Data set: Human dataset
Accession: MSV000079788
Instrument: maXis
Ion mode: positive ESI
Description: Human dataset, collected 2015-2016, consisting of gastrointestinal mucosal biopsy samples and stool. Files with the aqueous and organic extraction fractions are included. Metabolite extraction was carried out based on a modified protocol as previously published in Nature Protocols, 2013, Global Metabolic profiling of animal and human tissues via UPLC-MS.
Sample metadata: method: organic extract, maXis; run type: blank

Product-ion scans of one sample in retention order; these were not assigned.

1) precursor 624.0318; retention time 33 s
{477.9883; 0.045 / 540.0045; 0.116 / 622.0286; 1.000}

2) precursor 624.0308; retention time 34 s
{477.9881; 0.052 / 540.0047; 0.126 / 622.0286; 1.000}

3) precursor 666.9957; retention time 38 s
{270.0937; 0.042 / 373.9599; 0.050 / 393.9725; 0.062 / 477.9841; 0.102 / 512.1020; 0.041 / 540.0033; 0.100 / 540.0519; 0.043 / 558.0123; 0.090 / 578.8387; 0.048 / 622.0255; 1.000 / 623.0309; 0.202 / 623.1433; 0.045 / 624.0306; 0.052}

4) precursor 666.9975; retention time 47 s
{265.9574; 0.042 / 455.9878; 0.052 / 475.9854; 0.053 / 477.9809; 0.060 / 488.6967; 0.041 / 540.0030; 0.154 / 558.0166; 0.096 / 582.0249; 0.047 / 602.0366; 0.055 / 622.0265; 1.000 / 623.0283; 0.251 / 624.0243; 0.068}

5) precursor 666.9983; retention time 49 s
{344.9102; 0.055 / 353.9952; 0.051 / 393.9757; 0.072 / 455.9890; 0.091 / 475.9989; 0.049 / 477.9825; 0.136 / 540.0023; 0.186 / 554.5040; 0.057 / 558.0233; 0.072 / 602.0050; 0.079 / 622.0269; 1.000 / 623.0322; 0.219 / 624.0347; 0.079 / 663.8125; 0.060}

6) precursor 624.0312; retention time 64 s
{477.9874; 0.046 / 540.0039; 0.117 / 558.0145; 0.042 / 622.0286; 1.000}

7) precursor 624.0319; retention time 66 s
{477.9875; 0.054 / 540.0042; 0.114 / 622.0283; 1.000}

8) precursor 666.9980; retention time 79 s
{112.0901; 0.070 / 247.0225; 0.066 / 248.9852; 0.077 / 327.0083; 0.067 / 514.2814; 0.068 / 519.9951; 0.065 / 540.0020; 0.074 / 558.0084; 0.081 / 599.9897; 0.071 / 602.0168; 0.121 / 603.0363; 0.090 / 622.0273; 1.000 / 623.0262; 0.157 / 624.0293; 0.155}

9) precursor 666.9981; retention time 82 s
{120.0902; 0.075 / 121.0615; 0.081 / 134.9618; 0.074 / 152.0513; 0.127 / 248.8691; 0.063 / 269.9467; 0.063 / 283.9549; 0.064 / 414.9768; 0.073 / 540.0040; 0.089 / 558.0180; 0.085 / 602.0246; 0.118 / 622.0272; 1.000 / 622.1495; 0.115 / 623.0319; 0.075}

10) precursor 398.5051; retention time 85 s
{113.9619; 0.271 / 115.9606; 1.000 / 131.9719; 0.232 / 133.9722; 0.232 / 151.9801; 0.224 / 271.9334; 0.269 / 313.1997; 0.232 / 313.9547; 0.234 / 314.2067; 0.214 / 315.9851; 0.228 / 333.9523; 0.200 / 371.9677; 0.370 / 374.9577; 0.193 / 375.9616; 0.212}

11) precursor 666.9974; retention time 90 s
{129.1037; 0.096 / 237.0619; 0.087 / 250.8613; 0.087 / 300.0883; 0.088 / 300.9635; 0.096 / 539.9974; 0.282 / 558.0090; 0.142 / 582.0187; 0.096 / 602.0314; 0.106 / 615.2770; 0.106 / 621.8770; 0.108 / 622.0273; 1.000 / 623.0303; 0.225 / 624.0251; 0.097}

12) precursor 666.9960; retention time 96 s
{136.0634; 0.090 / 279.8601; 0.090 / 436.3755; 0.096 / 462.3241; 0.116 / 475.1484; 0.101 / 477.9876; 0.132 / 480.0616; 0.108 / 487.8408; 0.095 / 540.0073; 0.162 / 558.0103; 0.197 / 602.0233; 0.144 / 622.0292; 1.000 / 623.0294; 0.459 / 623.1965; 0.095}

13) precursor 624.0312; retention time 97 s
{477.9875; 0.055 / 540.0047; 0.127 / 558.0131; 0.044 / 622.0285; 1.000}

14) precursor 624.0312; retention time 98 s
{477.9878; 0.056 / 540.0052; 0.125 / 558.0146; 0.042 / 622.0287; 1.000}

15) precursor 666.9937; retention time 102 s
{173.0942; 0.091 / 195.1113; 0.090 / 219.0195; 0.095 / 233.1640; 0.096 / 248.0265; 0.087 / 449.9239; 0.102 / 495.9968; 0.087 / 564.3306; 0.095 / 600.7253; 0.103 / 602.0070; 0.083 / 622.0260; 1.000 / 622.1151; 0.111 / 622.7350; 0.083 / 623.0266; 0.130}

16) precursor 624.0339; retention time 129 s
{477.9889; 0.066 / 540.0050; 0.137 / 558.0151; 0.052 / 622.0285; 1.000}

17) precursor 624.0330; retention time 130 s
{477.9879; 0.042 / 540.0041; 0.119 / 622.0286; 1.000}

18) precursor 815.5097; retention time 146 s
{85.0430; 0.078 / 184.0722; 1.000 / 209.0083; 0.096 / 338.2723; 0.078 / 363.2218; 0.081 / 415.0098; 0.079 / 462.7563; 0.075 / 480.0489; 0.088 / 522.9872; 0.086 / 594.9277; 0.081 / 657.1064; 0.081 / 665.7255; 0.086 / 671.2503; 0.077 / 815.5061; 0.336}

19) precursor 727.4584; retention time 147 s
{104.0410; 0.054 / 162.0140; 0.054 / 190.0444; 0.064 / 231.1230; 0.060 / 257.0894; 0.054 / 337.0086; 0.076 / 370.8955; 0.075 / 425.7364; 0.057 / 430.8869; 0.057 / 443.1701; 0.054 / 450.0593; 0.055 / 456.7808; 0.063 / 554.9921; 0.074 / 727.4571; 1.000}

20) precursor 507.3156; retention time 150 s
{112.0432; 0.070 / 169.0140; 0.065 / 181.0486; 0.075 / 185.1124; 0.070 / 216.0885; 0.071 / 218.0741; 0.072 / 246.0837; 0.066 / 297.0144; 0.063 / 306.0193; 0.071 / 328.1594; 0.071 / 336.1727; 0.088 / 339.1569; 0.086 / 505.5174; 0.078 / 507.3151; 1.000}

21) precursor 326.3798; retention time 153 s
{115.9659; 0.117 / 135.1162; 0.149 / 149.0251; 0.144 / 165.1680; 0.139 / 186.2203; 0.229 / 212.8817; 0.127 / 217.8922; 0.136 / 220.8702; 0.207 / 233.9014; 0.154 / 243.8877; 0.143 / 247.2463; 0.208 / 263.8935; 0.130 / 282.2757; 0.171 / 326.3798; 1.000}

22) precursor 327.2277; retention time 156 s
{115.9668; 0.225 / 145.1366; 0.133 / 147.1177; 0.129 / 167.0186; 0.144 / 204.8640; 0.222 / 207.1303; 0.126 / 215.8869; 0.257 / 216.8921; 0.133 / 233.9021; 0.209 / 234.8944; 0.320 / 238.8801; 0.314 / 261.8937; 0.163 / 287.9418; 0.194 / 327.2302; 1.000}

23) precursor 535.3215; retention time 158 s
{149.0201; 0.090 / 162.9108; 0.115 / 212.0742; 0.087 / 258.1039; 0.093 / 259.2068; 0.091 / 288.3028; 0.097 / 303.2580; 0.100 / 324.9989; 0.086 / 365.2285; 0.101 / 428.9331; 0.114 / 500.0694; 0.089 / 532.4392; 0.097 / 533.3591; 0.096 / 535.3226; 1.000}

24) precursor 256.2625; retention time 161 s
{121.0856; 0.156 / 128.9696; 0.173 / 131.9994; 0.116 / 146.9573; 0.163 / 156.9821; 0.121 / 158.9818; 0.116 / 161.1028; 0.120 / 172.9869; 0.146 / 189.9982; 0.150 / 192.8773; 0.213 / 199.0284; 0.164 / 203.0140; 0.120 / 209.0483; 0.150 / 256.2627; 1.000}

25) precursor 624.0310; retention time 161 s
{477.9875; 0.058 / 540.0036; 0.149 / 558.0151; 0.041 / 622.0276; 1.000}

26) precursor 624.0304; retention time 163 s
{477.9866; 0.049 / 540.0027; 0.131 / 558.0130; 0.049 / 622.0268; 1.000}

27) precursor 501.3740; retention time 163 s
{115.9645; 0.102 / 225.0731; 0.106 / 262.1199; 0.104 / 275.1672; 0.099 / 310.9272; 0.099 / 314.9463; 0.118 / 315.8430; 0.102 / 325.2487; 0.114 / 341.0554; 0.109 / 375.0285; 0.104 / 387.2053; 0.101 / 409.0852; 0.151 / 426.2477; 0.099 / 501.3750; 1.000}

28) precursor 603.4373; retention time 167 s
{184.8936; 0.037 / 249.0022; 0.035 / 301.1615; 0.043 / 356.8935; 0.036 / 390.7983; 0.035 / 433.7638; 0.035 / 434.3022; 0.042 / 459.7170; 0.039 / 484.6723; 0.035 / 493.9984; 0.035 / 506.3568; 0.045 / 511.0013; 0.034 / 601.4182; 0.075 / 603.4360; 1.000}

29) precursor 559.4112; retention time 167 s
{151.0077; 0.038 / 177.9327; 0.040 / 185.0555; 0.038 / 251.9338; 0.038 / 284.8073; 0.039 / 327.2140; 0.044 / 328.8376; 0.047 / 378.7460; 0.053 / 387.1675; 0.037 / 466.3118; 0.040 / 513.7948; 0.045 / 557.0629; 0.050 / 557.3978; 0.042 / 559.4099; 1.000}

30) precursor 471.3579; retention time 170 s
{111.0979; 0.096 / 143.0046; 0.106 / 156.0839; 0.093 / 185.0095; 0.111 / 187.0047; 0.130 / 194.9818; 0.099 / 195.1567; 0.096 / 238.0097; 0.087 / 239.1057; 0.090 / 269.0763; 0.083 / 308.9793; 0.089 / 379.2916; 0.083 / 456.0498; 0.080 / 471.3580; 1.000}
